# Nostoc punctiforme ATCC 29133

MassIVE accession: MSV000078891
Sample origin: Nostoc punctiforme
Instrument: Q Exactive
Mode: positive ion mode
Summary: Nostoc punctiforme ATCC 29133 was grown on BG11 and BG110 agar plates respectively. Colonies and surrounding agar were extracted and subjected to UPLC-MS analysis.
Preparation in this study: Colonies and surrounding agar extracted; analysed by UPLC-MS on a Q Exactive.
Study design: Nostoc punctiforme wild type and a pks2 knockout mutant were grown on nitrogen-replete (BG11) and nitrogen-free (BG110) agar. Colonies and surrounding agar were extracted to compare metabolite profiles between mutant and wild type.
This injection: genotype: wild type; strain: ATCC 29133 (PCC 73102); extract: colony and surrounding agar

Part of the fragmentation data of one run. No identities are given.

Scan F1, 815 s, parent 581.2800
581.2758	100
566.7722	14
566.2714	11
519.0034	8
494.7428	9
474.0305	10
466.8245	11
456.0221	11
383.8958	5
378.8942	19
360.8808	19
353.2664	9
107.9670	18
92.0391	13

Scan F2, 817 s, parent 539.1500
539.1436	11
537.3247	6
537.2491	100
474.0293	7
456.0191	14
385.0840	5
300.9136	13
298.9104	31
282.9044	23
272.9577	11
219.0526	6
107.9668	31
92.0463	9
87.0444	13

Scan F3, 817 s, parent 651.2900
350.8852	6
326.2740	22
325.2721	100
217.1943	4
155.0097	13
107.9668	9

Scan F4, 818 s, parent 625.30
625.2999	100
531.8880	4
519.0011	4
501.8248	3
299.2553	4
184.0722	14
129.8731	3
107.9667	18
90.9768	5

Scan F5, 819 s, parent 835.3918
835.3896	100
828.0092	9
554.2650	7
323.7974	8
287.2335	7
250.9945	7
107.9667	8
92.0457	18

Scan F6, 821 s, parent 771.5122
693.4369	4
577.5166	12
409.1407	4
195.0019	100
107.9667	12
92.0396	11

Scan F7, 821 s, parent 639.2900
596.2513	5
496.4036	6
386.8843	6
368.9423	3
368.8722	4
350.8904	23
314.2752	18
313.2720	100
312.2614	5
311.2565	18
288.9198	5
155.0098	13
107.9667	24
103.0886	4

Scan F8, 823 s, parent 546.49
546.4849	100
529.4774	3
528.4746	4
485.3575	8
454.8281	8
426.8309	4
404.8483	3
377.0600	15
334.8917	4
317.9034	4
195.0017	12
128.1064	4
107.9667	35
86.0968	3

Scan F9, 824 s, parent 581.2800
581.2747	100
475.2114	12
474.0342	3
466.8218	10
423.2358	2
421.8387	7
360.8813	4
354.2669	2
353.2648	10
350.8916	2
184.0726	3
107.9666	11
104.1068	3
92.0460	9

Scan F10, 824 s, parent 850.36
763.2895	48
747.2851	27
524.2364	27
513.9669	25
511.2868	100
376.4627	25
236.7362	23
225.8905	21
196.9175	20
150.0910	22
107.9665	45
59.0700	19

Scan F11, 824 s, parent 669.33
669.3245	100
511.8066	8
454.8293	7
308.1521	7
107.9668	24
92.0463	14

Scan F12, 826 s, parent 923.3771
878.3646	23
877.3670	32
618.1586	22
617.1564	100
599.1421	10
566.9141	7
455.1034	29
437.1008	9
423.0769	49
322.0545	6
321.0455	40
293.0546	12
107.9668	11
92.0464	19

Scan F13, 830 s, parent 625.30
625.3015	100
370.8773	3
299.2574	4
282.9023	4
184.0730	15
173.0787	3
107.9668	24
104.1070	7
92.0462	7
90.9770	3
80.9476	3
50.0313	2

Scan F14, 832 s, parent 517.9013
517.9009	83
449.8762	7
387.8659	7
369.3540	16
368.3503	62
299.0602	15
290.9430	7
285.9385	7
284.1843	11
267.9275	22
202.1067	12
123.1166	19
107.9668	100
102.0914	78

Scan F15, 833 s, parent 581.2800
581.2758	100
492.8164	4
475.2119	13
466.8216	9
456.0195	2
421.8385	3
378.8895	2
360.8827	2
353.2654	11
235.9515	2
213.0715	2
107.9667	11
104.1073	3
92.0479	4

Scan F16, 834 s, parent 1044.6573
1044.6562	8
992.7443	5
882.5973	17
871.5943	10
870.5917	44
709.5463	39
708.5386	100
583.5142	5
577.6331	5
486.7580	5
271.7263	5
206.2645	5
190.0013	5
107.9669	6

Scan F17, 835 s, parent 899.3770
854.3754	19
853.3698	44
618.1601	25
617.1574	100
600.1512	6
599.1471	27
529.2666	9
509.1132	6
455.1051	45
437.0948	10
423.0792	57
321.0476	32
311.0631	7
293.0532	18

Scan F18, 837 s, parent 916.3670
854.3644	18
853.3710	36
618.1562	18
617.1573	100
599.1462	19
455.1045	36
437.0941	9
424.0812	7
423.0800	54
378.2514	5
321.0474	37
293.0531	15
92.0386	9
86.0967	7

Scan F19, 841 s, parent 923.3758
878.3739	16
877.3696	32
618.1614	26
617.1574	100
599.1459	22
509.1138	7
456.1083	7
455.1054	43
437.0951	12
424.0836	9
423.0790	57
321.0476	41
311.0648	11
293.0527	19

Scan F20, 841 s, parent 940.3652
878.3690	14
877.3708	39
680.6483	8
618.1600	26
617.1576	100
599.1461	22
553.2669	5
509.1163	9
455.1049	36
437.0954	12
424.0831	10
423.0787	58
321.0468	35
293.0531	16

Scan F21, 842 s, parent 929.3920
862.4028	48
861.4028	100
762.1651	4
674.5333	5
658.8259	5
629.0377	5
623.1750	20
605.1613	5
583.1851	8
459.0911	3
362.9978	4
184.0720	5
147.0035	4
107.9669	7

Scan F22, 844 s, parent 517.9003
517.9001	34
452.8224	7
449.8748	6
387.8626	9
369.3540	8
368.3502	29
299.0605	13
290.9439	6
285.9377	7
267.9277	18
202.1063	6
123.1167	8
107.9667	100
102.0913	34

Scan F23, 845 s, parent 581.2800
581.2756	100
562.7751	2
475.2119	11
466.8203	7
354.2651	3
353.2650	10
300.9163	3
107.9667	9
104.1073	2
92.0397	3
66.9433	1

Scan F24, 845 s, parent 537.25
537.2497	100
474.0323	3
449.8307	2
421.8404	3
302.9294	2
301.0565	3
300.9139	3
300.0605	6
299.0610	20
285.2408	2
282.9036	6
220.9334	2
167.0548	10
107.9668	19

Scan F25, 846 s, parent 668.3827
535.7838	24
436.3479	30
381.9129	28
359.0234	31
309.2436	30
235.2049	54
217.1936	51
202.1101	23
107.9666	100

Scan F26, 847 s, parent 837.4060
837.4058	100
820.4733	5
754.3227	5
735.1163	5
604.6615	4
561.3111	4
338.2707	5
267.9286	4
261.2203	22
243.2090	6
163.0593	6
145.0491	4
107.9667	19
77.0356	5

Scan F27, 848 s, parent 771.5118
577.5153	11
195.0021	100
107.9666	10
92.0468	4

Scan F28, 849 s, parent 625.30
625.3010	100
451.8100	3
380.4009	3
299.2578	5
298.0370	3
107.9668	28
87.8682	2
87.0715	2
50.0074	2

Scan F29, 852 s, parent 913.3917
868.3864	17
867.3853	40
632.1746	26
631.1727	100
613.1613	28
529.2635	6
455.1041	6
438.0971	11
437.0944	67
377.0738	7
335.0626	42
293.0529	13
237.2193	5
107.9669	4

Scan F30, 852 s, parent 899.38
854.3736	17
853.3688	39
618.1595	22
617.1568	100
599.1466	24
509.1134	7
456.1071	7
455.1047	37
437.0954	9
424.0818	9
423.0788	60
381.0693	6
321.0475	37
293.0526	17

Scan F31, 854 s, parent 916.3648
854.3726	20
853.3701	46
618.1611	25
617.1575	100
600.1501	6
599.1476	26
456.1087	6
455.1051	37
437.0944	11
424.0803	8
423.0793	53
321.0477	38
311.0638	6
293.0523	18

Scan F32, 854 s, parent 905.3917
860.3869	4
859.3887	11
839.4052	4
838.4071	49
837.4053	100
623.1726	14
605.1658	6
583.1805	13

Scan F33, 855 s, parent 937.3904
892.3847	10
891.3851	29
632.1766	24
631.1723	100
614.1658	7
613.1626	24
553.2639	5
455.1051	6
438.0972	9
437.0946	60
395.0850	5
377.0747	9
335.0634	44
293.0516	11

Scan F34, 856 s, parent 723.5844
723.5843	61
341.3223	13
340.3193	53
302.1951	20
184.1688	4
123.1166	12
107.9668	21
102.0914	100
92.0473	5

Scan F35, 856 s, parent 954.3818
892.3855	14
891.3870	31
882.6071	4
632.1768	24
631.1730	100
613.1639	23
455.1051	5
437.0955	52
377.0720	5
335.0637	29
327.7704	4
317.1766	4
293.0533	6
107.9670	3

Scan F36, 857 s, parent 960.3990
904.4958	5
876.4274	47
875.4199	100
794.8546	4
628.5101	4
501.1317	5
107.9667	5
94.9151	4
92.0396	16
77.9666	4
70.0336	3

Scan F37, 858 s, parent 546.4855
546.4857	100
529.4811	2
528.4749	9
485.3549	2
454.8271	6
381.2950	7
377.0607	3
353.3042	3
346.1592	2
334.8970	2
317.9050	2
195.0018	15
107.9668	32
92.0395	3

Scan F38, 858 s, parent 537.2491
537.2492	100
421.8407	2
415.0368	2
302.9269	2
300.9146	2
300.0612	2
299.0607	15
285.2393	2
284.9171	2
282.9028	5
184.0724	2
167.0543	7
107.9668	16
90.9771	2

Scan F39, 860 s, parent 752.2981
578.5207	12
564.5063	16
563.4999	38
455.1044	27
437.0935	16
346.1634	18
322.0522	9
321.0480	100
309.0494	5
293.0518	19
275.0440	9
261.0272	9
107.9671	12
73.0290	10

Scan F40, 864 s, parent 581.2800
581.2753	100
492.8113	3
475.2116	3
466.8163	2
449.8310	2
353.2639	7
344.1923	2
314.9062	2
304.2921	2
107.9669	10
104.1070	3
92.0397	6

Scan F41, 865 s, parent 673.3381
673.3378	100
511.2879	5
350.8912	2
349.0035	8
330.9959	1
325.2722	4
289.0307	1
288.9224	1
274.3349	1
256.9563	1
211.7946	1
195.0025	2
176.9924	1
107.9668	11

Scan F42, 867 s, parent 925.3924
880.3828	7
879.3923	27
618.1594	20
617.1566	100
599.1467	19
516.7081	5
455.1070	32
437.0934	6
423.0794	53
363.0603	5
321.0467	40
311.0637	5
293.0536	16
107.9666	8

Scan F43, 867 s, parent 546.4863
546.4860	100
529.4763	5
528.4737	7
485.3529	3
454.8258	2
434.1961	3
382.2969	2
381.2951	6
377.0595	7
339.2910	2
195.0021	13
146.9813	3
107.9667	29
89.0599	2

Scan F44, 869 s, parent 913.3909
868.3875	15
867.3854	31
632.1757	22
631.1725	100
614.1661	7
613.1619	27
529.2677	7
455.1059	8
438.0979	10
437.0945	66
395.0851	6
377.0733	8
335.0630	40
293.0523	12

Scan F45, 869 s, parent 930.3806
868.3865	16
867.3847	37
863.4318	6
632.1766	21
631.1727	100
614.1678	6
613.1630	28
529.2648	5
455.1046	6
438.0966	8
437.0944	55
377.0750	8
335.0634	33
293.0525	9

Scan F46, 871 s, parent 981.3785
890.3705	32
889.3687	61
864.8528	3
654.1575	20
653.1542	100
635.1386	14
469.7191	5
459.0759	21
327.8310	3
215.1796	4
110.1133	3
107.9668	15
92.0386	7
83.9314	3

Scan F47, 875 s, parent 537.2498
537.2496	100
535.2460	3
430.0415	5
358.6652	5
358.1630	21
300.0610	2
299.0617	16
285.2409	2
282.9042	2
277.1362	4
184.0726	7
167.0548	5
107.9669	15
104.1071	2

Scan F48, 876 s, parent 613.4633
613.4594	100
611.4112	3
527.2167	13
434.1974	18
381.2971	4
357.0680	4
288.9194	5
107.9667	93
92.0458	5

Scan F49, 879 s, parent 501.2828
461.2594	18
460.2556	67
459.2457	42
397.2606	20
391.1432	13
377.0608	19
364.2492	20
359.2440	34
342.2393	15
341.2347	99
323.2225	20
250.9379	18
232.9272	27
107.9668	100

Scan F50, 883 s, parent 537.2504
537.2495	100
474.0302	2
456.0219	5
430.0416	26
421.8413	2
359.6715	7
359.1701	18
299.0602	16
282.9028	4
245.8960	10
184.0730	5
167.0546	5
107.9669	13
104.1071	3

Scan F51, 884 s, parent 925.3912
880.3896	17
879.3856	31
618.1611	21
617.1572	100
600.1542	6
599.1480	20
509.1148	6
455.1052	41
437.0958	10
424.0833	8
423.0790	50
321.0479	34
311.0641	6
293.0531	16

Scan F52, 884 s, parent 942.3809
880.3919	20
879.3840	38
618.1602	22
617.1577	100
600.1492	6
599.1480	27
509.1173	7
455.1066	32
437.0948	10
424.0827	8
423.0786	55
321.0481	34
311.0634	7
293.0528	17

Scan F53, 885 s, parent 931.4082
886.4034	4
885.3977	6
864.4235	47
863.4208	100
624.1772	4
623.1730	12
605.1604	6
583.1825	13

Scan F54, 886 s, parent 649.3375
649.3368	100
551.7487	4
544.2048	7
359.1695	5
325.2727	77
184.0719	4
164.9818	3
155.0101	4
154.9786	4
107.9668	48
92.0396	14

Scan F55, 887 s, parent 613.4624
613.4597	100
611.4200	2
527.2160	6
435.3793	5
381.2979	2
377.0618	3
359.1685	2
356.8792	2
274.9678	2
209.9289	5
107.9668	55

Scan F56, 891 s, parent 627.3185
625.3040	12
429.1996	4
428.6989	17
428.1968	32
419.2396	5
374.1591	5
369.1576	12
351.1464	11
348.1730	11
347.6722	41
347.1705	100
339.1527	4
266.1439	6
107.9668	4

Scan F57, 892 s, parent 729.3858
729.3785	3
476.2311	10
436.2064	22
435.2032	100
419.2389	12
405.1921	8
387.1825	4
358.1663	3
335.1512	8
333.1672	8

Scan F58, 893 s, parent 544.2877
366.6755	3
347.1653	11
346.6643	41
346.1627	100
265.1367	6

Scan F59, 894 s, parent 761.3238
715.3156	7
676.3566	30
675.3527	58
590.5202	7
589.5167	10
455.1052	28
437.0953	15
322.0504	9
321.0478	100
311.0641	7
293.0531	28
279.0378	9
275.0422	8
261.0275	9

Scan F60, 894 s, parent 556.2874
420.2425	3
419.2387	12
359.1650	10
358.6640	40
358.1624	100
277.1363	11

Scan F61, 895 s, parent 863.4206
863.4204	100
800.2996	2
779.4742	8
737.3024	5
562.9532	2
477.0867	10
455.1044	3
437.0965	2
419.2372	2
321.0477	15
293.0553	3
198.9742	3
107.9668	3
92.0464	6

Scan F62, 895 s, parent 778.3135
715.3196	10
604.5358	20
590.5179	5
589.5167	18
553.2690	8
455.1042	31
437.0941	14
322.0515	4
321.0477	100
293.0532	26
275.0427	8
261.0266	9
198.9734	28
92.0461	7

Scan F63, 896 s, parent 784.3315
701.3582	4
700.3558	27
699.3534	61
591.5322	8
589.5143	4
477.0856	5
195.0022	100
107.9667	4

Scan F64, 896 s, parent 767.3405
700.3574	42
699.3539	100
578.5177	13
577.5172	31
461.1218	5
421.1291	4
107.9669	17
92.0393	5

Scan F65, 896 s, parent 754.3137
565.5091	8
564.5038	31
563.4985	47
455.1035	38
437.0931	8
420.2425	21
419.2382	70
355.0782	6
321.0480	100
293.0539	24
279.0369	6
275.0423	7
206.0182	18
107.9668	19

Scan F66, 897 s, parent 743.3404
676.3563	36
675.3527	100
630.4084	4
603.5311	18
516.4758	3
346.1613	4
311.2918	6
299.9846	3
260.9308	3
195.0020	17
171.0757	18
133.1011	5
107.9667	17
89.0600	3

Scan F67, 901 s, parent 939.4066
894.4033	11
893.4008	29
680.6492	9
632.1752	22
631.1726	100
614.1666	6
613.1634	23
467.1064	5
455.1049	8
438.0990	8
437.0948	55
395.0826	5
335.0636	37
293.0523	9

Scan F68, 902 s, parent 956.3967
894.3992	16
893.3983	35
632.1752	24
631.1728	100
614.1625	9
613.1605	34
455.1014	6
438.0976	10
437.0938	52
377.0729	9
335.0625	39
293.0544	9
107.9667	6
92.0390	11

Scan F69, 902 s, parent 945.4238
878.4387	45
877.4364	100
597.2007	10
107.9667	11
92.0397	4

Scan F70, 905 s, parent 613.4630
613.4603	100
611.4150	5
527.2180	7
436.3824	2
435.3779	2
381.2965	2
357.0657	2
356.8817	3
305.9109	2
192.9433	2
107.9669	54

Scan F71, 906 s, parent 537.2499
537.2492	100
476.2064	5
433.1646	12
421.8412	2
358.6645	2
358.1629	4
301.0570	2
300.0609	4
299.0604	13
285.2438	2
195.0019	1
167.0545	6
107.9667	16
92.0457	3

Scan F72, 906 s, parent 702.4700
700.3534	40
627.4356	29
556.4195	18
555.4161	42
537.4055	23
367.2937	58
277.9206	37
192.9441	27
179.0477	100
162.0215	25
144.0649	31
126.0546	27
107.9667	75
96.0444	63

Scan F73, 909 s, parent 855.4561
853.4364	100
337.2725	7
263.2358	14
245.2256	10
145.0489	5
107.9668	4

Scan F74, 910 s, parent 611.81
485.2611	6
435.3802	14
374.8910	3
356.8830	7
356.0711	7
355.0674	14
239.0947	7
107.9668	100

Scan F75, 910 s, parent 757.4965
713.2948	4
564.5038	5
563.5016	11
537.2310	3
477.0868	12
321.0482	7
196.0058	4
195.0022	100
107.9665	4

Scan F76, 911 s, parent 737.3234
691.3181	10
563.5007	8
529.2665	8
455.1052	32
437.0946	17
362.0742	6
322.0514	11
321.0479	100
311.0637	6
293.0529	26
291.0374	6
279.0371	7
275.0424	7
261.0267	8

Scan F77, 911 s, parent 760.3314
677.3590	3
676.3561	39
675.3528	100
589.5160	3
477.0867	6
435.7057	5
435.2044	14
195.0021	4

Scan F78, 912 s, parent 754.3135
691.3179	11
529.2663	8
455.1046	30
437.0945	17
428.6984	11
428.1967	23
347.6718	19
347.1703	59
322.0511	11
321.0477	100
293.0528	26
279.0374	7
275.0424	8
261.0269	8

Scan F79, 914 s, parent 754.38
563.5039	7
455.1057	23
437.0948	11
428.6978	18
428.1967	36
367.6842	7
348.1733	7
347.6723	36
347.1704	100
322.0510	8
321.0478	67
293.0527	17
275.0430	7
102.0913	8

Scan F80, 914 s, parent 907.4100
862.4033	4
861.4025	7
841.4232	5
840.4242	44
839.4207	100
776.2905	5
713.3024	6
675.3498	4
623.1750	11
605.1639	5
583.1812	12
477.0878	6

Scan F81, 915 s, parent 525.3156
523.3528	3
367.1776	3
366.6765	10
353.3030	12
347.1657	11
346.6644	40
346.1626	100
288.9205	4
265.1366	10
185.0761	3
184.0726	14
107.9668	19
104.1071	7

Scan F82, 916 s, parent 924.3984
841.4240	4
840.4246	47
839.4203	100
713.2960	5
676.3522	5
675.3514	21
477.0872	4

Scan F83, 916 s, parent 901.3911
856.3832	14
855.3884	38
675.3550	21
618.1616	17
617.1565	100
617.0613	6
599.1461	19
455.1027	36
437.0937	6
423.0805	44
321.0477	34
293.0510	12
107.9666	12
92.0393	10

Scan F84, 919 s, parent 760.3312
676.3562	39
675.3531	100
589.5169	26
564.5051	4
477.0849	6
196.0049	6
195.0022	44
107.9667	7
95.0858	5
92.0461	4
86.0602	4

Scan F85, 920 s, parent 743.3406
676.3574	42
675.3539	100
603.5303	13
461.1211	6
421.1291	7
311.2925	10
195.0013	14
171.0756	6
107.9669	12

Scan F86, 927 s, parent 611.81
435.3786	14
356.8821	7
355.0677	11
192.9433	5
107.9668	100
104.1070	5

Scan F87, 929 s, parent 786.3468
703.3717	4
702.3714	39
701.3687	100
592.5333	3
591.5295	5
477.0877	6
362.8964	5
277.9207	8
196.0054	4
195.0022	83
192.9434	3
107.9667	10

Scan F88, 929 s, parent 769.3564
703.3730	3
702.3734	43
701.3689	100
578.5187	9
277.9191	5
195.0022	45
107.9667	12

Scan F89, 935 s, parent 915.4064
870.4058	19
869.4020	38
632.1753	26
631.1729	100
614.1644	7
613.1602	25
531.2799	7
455.1074	6
438.0984	9
437.0945	66
377.0741	8
335.0633	33
293.0523	11

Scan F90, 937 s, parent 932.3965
870.3992	8
869.4023	31
779.4801	12
632.1712	23
631.1727	100
631.0811	5
613.1622	23
549.2528	5
511.2865	7
437.0948	57
377.0747	5
335.0627	31
293.0524	6
107.9671	7

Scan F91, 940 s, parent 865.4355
865.4371	100
781.4860	3
780.4823	8
779.4776	19
715.3185	2
526.8327	3
441.8594	13
356.8836	3
198.9737	14
159.8477	2
144.9220	2
144.1536	2
107.9665	18
92.0466	4
